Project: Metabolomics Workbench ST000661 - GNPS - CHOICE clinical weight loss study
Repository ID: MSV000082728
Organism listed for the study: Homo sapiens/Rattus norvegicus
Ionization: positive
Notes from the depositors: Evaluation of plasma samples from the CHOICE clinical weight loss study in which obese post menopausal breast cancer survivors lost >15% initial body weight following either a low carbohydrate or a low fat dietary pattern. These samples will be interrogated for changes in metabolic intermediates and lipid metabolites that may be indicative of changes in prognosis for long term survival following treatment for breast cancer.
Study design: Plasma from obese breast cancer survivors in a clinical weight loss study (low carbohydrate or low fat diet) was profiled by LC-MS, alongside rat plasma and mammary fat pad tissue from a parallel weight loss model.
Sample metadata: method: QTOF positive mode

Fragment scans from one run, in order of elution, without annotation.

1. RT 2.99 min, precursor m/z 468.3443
mz,intensity
468.3433,999
425.3062,330
450.3251,141
451.4388,75
433.3677,74
195.0389,62
181.0270,48
451.2689,47
184.0755,36
324.9042,32
127.1171,30
62.0604,28
239.1478,27
232.9883,27
149.0248,22
327.3226,20

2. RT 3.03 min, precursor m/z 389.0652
mz,intensity
195.0363,999
116.9688,324
371.0540,181
389.0651,55
134.9790,45

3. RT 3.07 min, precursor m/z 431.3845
mz,intensity
237.0840,999
195.0358,724
116.9672,226
134.9784,48

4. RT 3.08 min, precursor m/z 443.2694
mz,intensity
309.2097,999
443.2710,654
327.2218,332
383.2616,226
323.2409,112
339.0146,109
383.0046,70

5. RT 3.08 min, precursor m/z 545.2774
mz,intensity
435.1693,999
545.2765,425
229.0048,422
183.0421,214
379.1070,117
184.0761,44

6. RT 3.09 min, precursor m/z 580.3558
mz,intensity
195.0352,999
580.3564,164
116.9697,68
524.3887,44

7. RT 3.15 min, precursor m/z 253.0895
mz,intensity
195.0357,999
116.9681,752
59.0640,434
253.0879,105
134.9783,55

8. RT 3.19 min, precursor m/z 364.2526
mz,intensity
323.2250,999
329.2950,680
347.3061,638
255.2609,127
341.2340,71
327.2974,62
254.2592,53
328.2961,43

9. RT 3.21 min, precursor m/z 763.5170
mz,intensity
763.5150,999
727.5372,317
653.5029,218
309.2098,191
635.4899,140
383.2462,102
401.2561,102
419.2247,83
475.2965,26
327.2202,20

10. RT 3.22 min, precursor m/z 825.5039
mz,intensity
825.5092,999
765.4865,382
481.2122,241
705.4653,112
541.2339,65
481.2334,55
765.5673,48
653.4921,47
309.2052,45
481.1749,42
807.5094,40
751.4778,39
184.0737,25
765.4131,22
691.4333,21
691.4964,21
677.4279,18
769.4068,17

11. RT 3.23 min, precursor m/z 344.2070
mz,intensity
327.0794,999
327.0179,468
326.2202,267
163.0807,47

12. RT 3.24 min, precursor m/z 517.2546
mz,intensity
517.2560,999
232.9823,341
250.9951,63
148.8888,40
323.2254,15

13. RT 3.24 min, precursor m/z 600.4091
mz,intensity
600.4108,999
220.1788,795
219.1747,589
221.1806,427
583.3820,209
540.2413,185
222.1861,165
559.2998,164
582.3719,134
428.2442,57
230.9010,47
221.8152,41
541.3252,32

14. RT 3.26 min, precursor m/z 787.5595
mz,intensity
787.5649,999
443.2683,479
705.4658,223
309.2084,179
383.2579,109
727.5515,78
401.2584,64
503.2032,54
635.4910,50
184.0789,48
503.1596,36
782.1511,33
727.4689,32
727.5278,22
184.0710,21
667.4467,21

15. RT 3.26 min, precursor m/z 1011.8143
mz,intensity
1011.8040,999
667.5176,755
727.5383,81
653.5006,66
309.2067,59
401.2679,46
383.2573,45
929.7065,43
821.5876,33

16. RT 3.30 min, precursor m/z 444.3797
mz,intensity
444.3800,999
59.0643,960
324.2274,139
310.2180,82
323.2180,44

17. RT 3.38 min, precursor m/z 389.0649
mz,intensity
195.0363,999
116.9688,328
371.0550,171
389.0655,49
134.9790,46

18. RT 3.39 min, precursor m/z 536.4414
mz,intensity
478.3890,999
536.4433,896
460.3781,355
442.3733,103
59.0634,81
414.3702,76
176.0714,51
140.0700,51

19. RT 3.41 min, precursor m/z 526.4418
mz,intensity
445.3621,999
526.4410,869
184.0749,798
463.3712,699
185.0760,644
491.3741,450
508.3695,366
508.2201,366
484.2645,357
195.0390,227
509.3942,183
266.1729,132

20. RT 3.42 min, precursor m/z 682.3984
mz,intensity
637.3434,999
682.4020,860
581.2765,116
353.1907,52
525.2125,41

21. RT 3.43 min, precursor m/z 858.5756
mz,intensity
858.5831,999
840.5728,168
184.0733,111
822.5804,13
675.4515,12
814.5006,8
798.4729,8

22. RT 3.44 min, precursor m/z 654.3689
mz,intensity
637.3406,999
654.3680,113
581.2765,108
353.1872,52

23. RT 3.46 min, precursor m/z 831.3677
mz,intensity
831.3712,999
195.0347,281
619.0101,232
637.3389,170
813.0385,167
618.0078,82
441.9848,50
442.9862,48
116.9677,33
581.2842,26
353.0406,16
576.9797,16
184.0728,13

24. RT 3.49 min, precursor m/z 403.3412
mz,intensity
385.3298,999
403.3469,258
209.0813,176
195.0347,145
125.1018,84
367.3305,82
217.0136,63

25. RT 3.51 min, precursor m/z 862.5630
mz,intensity
862.5577,999
184.0739,153
844.5438,131
802.5298,32
722.4437,26
762.5049,19
368.0094,13
803.4990,13
859.7939,8
844.6014,7

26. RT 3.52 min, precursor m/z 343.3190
mz,intensity
343.3194,999
239.0013,412
284.1635,409
163.0763,395
259.1157,234
69.0735,121
241.9856,113
105.0384,112
59.0586,84
126.1513,82
111.1157,77
81.0725,33
59.0631,28

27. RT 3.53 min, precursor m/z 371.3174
mz,intensity
195.0357,999
116.9692,500
329.0102,316
310.9983,144
268.9483,133
184.8560,109
353.0453,69
134.9800,57

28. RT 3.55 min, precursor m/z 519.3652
mz,intensity
519.3634,999
459.3521,121
501.3585,105
393.3347,75
195.0417,23
195.0331,13

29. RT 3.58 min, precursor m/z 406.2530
mz,intensity
406.2527,999
195.0341,158
196.1118,136
391.2305,56
207.0318,52
212.1376,45
346.0587,29
196.0364,23
364.2252,21
149.0245,21
211.1254,16
119.0838,15
323.2117,15
181.1010,15
248.0587,13
212.1553,12
116.9669,12
388.0204,11

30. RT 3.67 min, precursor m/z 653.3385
mz,intensity
597.2188,999
541.1541,494
369.1812,143
329.0960,112
409.0677,61
485.0917,49
353.0047,48

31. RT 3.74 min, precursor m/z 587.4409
mz,intensity
165.0925,999
587.4402,822
195.0356,579
393.0504,162
429.3705,153
429.3860,101
371.0395,68
116.9685,67
205.1266,50
350.2365,44

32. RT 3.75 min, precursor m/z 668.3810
mz,intensity
651.3568,999
668.3886,169
595.3005,149
353.1858,58

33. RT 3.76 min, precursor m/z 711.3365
mz,intensity
711.3317,999
517.3541,140
629.3116,116
59.0642,81
651.3581,71
524.9697,63
517.3402,42

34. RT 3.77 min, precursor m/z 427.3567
mz,intensity
427.3581,999
409.3502,458
232.9966,263
203.1462,215
184.0706,205
399.3620,172
231.1413,147
259.1677,139
217.0171,95
205.1230,93
145.0997,78
203.1128,61
231.1349,33
143.0898,26
131.0871,25
123.1142,24

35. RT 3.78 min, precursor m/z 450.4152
mz,intensity
347.3167,999
450.4101,442
433.3932,271
151.0974,205
256.1924,146
341.0500,75
285.2736,68
432.3713,63
195.0370,57

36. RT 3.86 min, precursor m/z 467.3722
mz,intensity
467.3703,999
421.3656,981
379.3504,787
449.3653,468
323.3280,430
431.3609,305
407.3469,297
99.0501,220
335.3283,202
333.3184,201
139.0746,87
155.0680,46

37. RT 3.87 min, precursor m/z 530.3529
mz,intensity
195.0370,999
116.9715,74

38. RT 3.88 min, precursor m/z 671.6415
mz,intensity
671.6446,999
336.3249,848
243.0710,541
195.0366,323
618.5200,287
184.0697,157

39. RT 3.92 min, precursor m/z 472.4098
mz,intensity
371.2219,999
353.2009,709
59.0668,580
412.0385,574
454.3883,503
431.2545,489
278.1497,393
412.2985,287
455.2593,201
443.3561,198
428.3637,195
412.2562,191
267.2600,154
412.0471,96

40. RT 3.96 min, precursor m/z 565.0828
mz,intensity
371.0552,999
195.0358,259
329.0075,148
565.0847,76
310.9978,57

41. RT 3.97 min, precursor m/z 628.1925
mz,intensity
371.1016,999
355.0716,852
445.1174,324
628.1913,226
223.0658,210
266.9973,165
281.0541,150
341.0235,141
429.0867,134
389.1128,70
285.0081,69
207.0326,56
371.1312,55
593.1455,51
297.0826,48
611.1671,44

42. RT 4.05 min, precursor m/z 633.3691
mz,intensity
195.0351,999
571.1757,858
498.1564,675
616.1736,563
633.3716,285
616.1585,188
557.1564,178
511.1624,171
498.1754,127
195.0604,106
616.1956,94
555.1488,89
134.9764,88

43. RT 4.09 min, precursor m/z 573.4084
mz,intensity
195.0356,999
573.4090,896
59.0641,200
116.9699,81
513.3443,57
270.0377,41

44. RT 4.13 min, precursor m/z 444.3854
mz,intensity
444.3841,999
203.1045,164
151.0760,92
165.0965,92
427.3427,86
166.0883,74
177.0962,61
268.2959,45
427.3598,29
417.3608,28
190.0918,19
195.0314,10
185.1139,9
159.0790,9

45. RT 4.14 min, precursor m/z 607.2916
mz,intensity
413.2676,999
371.0559,987
607.2867,887
217.0208,846
413.0352,633
589.0600,470
487.0612,428
431.0444,230
548.9766,195
184.0761,188
487.0145,122
195.0471,116
195.0363,68
413.2887,56
219.0262,41

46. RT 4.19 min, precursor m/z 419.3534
mz,intensity
419.3563,999
149.0273,105
153.0521,80
184.0761,73
275.1626,72
314.9990,38
139.0392,30
71.0875,24
125.0621,24
127.1511,16
373.3383,14
85.1017,7

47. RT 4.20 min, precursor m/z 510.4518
mz,intensity
510.4530,999
85.0281,31
184.0719,28
195.0379,22
116.9894,7

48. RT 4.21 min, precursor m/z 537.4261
mz,intensity
537.4208,999
59.0643,223
195.0369,178
375.2923,112
433.0321,72
477.1328,19

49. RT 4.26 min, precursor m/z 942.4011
mz,intensity
942.4130,999
748.3788,721
195.0354,581
542.2075,77

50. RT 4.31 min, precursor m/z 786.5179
mz,intensity
786.5225,999
184.0730,182
768.5496,79
726.3947,71
601.5151,57
726.4189,41
768.5125,41
645.4926,24
59.0645,19
364.2200,15
208.0134,11
726.2498,10
726.3105,10
59.0725,10
195.0339,8

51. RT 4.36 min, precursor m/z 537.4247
mz,intensity
537.4271,999
59.0641,226
195.0345,165
238.9970,71
282.0507,66
479.3895,54
327.9625,48
477.1847,29
147.0672,24

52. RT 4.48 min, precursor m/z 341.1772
mz,intensity
324.3268,999
321.3415,530
57.0718,419
83.0893,404
323.3207,399
306.3202,388
306.3399,388
57.0760,279
98.1060,220
84.0887,203
152.0589,182
113.1246,157

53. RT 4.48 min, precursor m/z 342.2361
mz,intensity
301.1440,999
195.0308,536
240.9903,298
83.0866,87

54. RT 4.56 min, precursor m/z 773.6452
mz,intensity
436.3098,999
773.6459,679
184.0735,672
185.0762,106
376.2881,95

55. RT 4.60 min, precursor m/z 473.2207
mz,intensity
417.1606,999
473.2230,417
147.0216,143
361.0978,120
165.0320,56
305.0345,55
229.0032,53
147.1178,47

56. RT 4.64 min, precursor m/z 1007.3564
mz,intensity
1007.3591,999
895.2365,353
951.2982,241
479.0847,23

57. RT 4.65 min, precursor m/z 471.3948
mz,intensity
471.3957,999
453.3844,350
271.2460,275
270.2433,162
187.0866,100
289.2528,42
288.2554,37
357.1731,19
451.9638,17
228.2142,15

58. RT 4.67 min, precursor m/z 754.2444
mz,intensity
754.2475,999
621.3074,483
694.3514,184
644.2819,177
643.2870,133
736.1520,95
694.3933,92
133.0944,60
58.0677,55
133.9811,53
565.2369,41
59.0673,40
737.2412,24
694.1871,23
506.3630,20

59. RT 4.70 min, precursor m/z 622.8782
mz,intensity
510.1898,999
566.2520,676
509.1855,350
223.0526,275
454.1269,266
453.1230,192
279.1158,140
336.1802,137
280.1193,121
224.0548,121
565.2488,112
434.1575,112
272.2109,104
433.1527,95
335.1786,92
271.2079,69
397.0610,63
398.0658,55

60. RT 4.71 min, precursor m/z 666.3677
mz,intensity
621.3113,999
666.3699,892
509.1844,139
565.2491,83
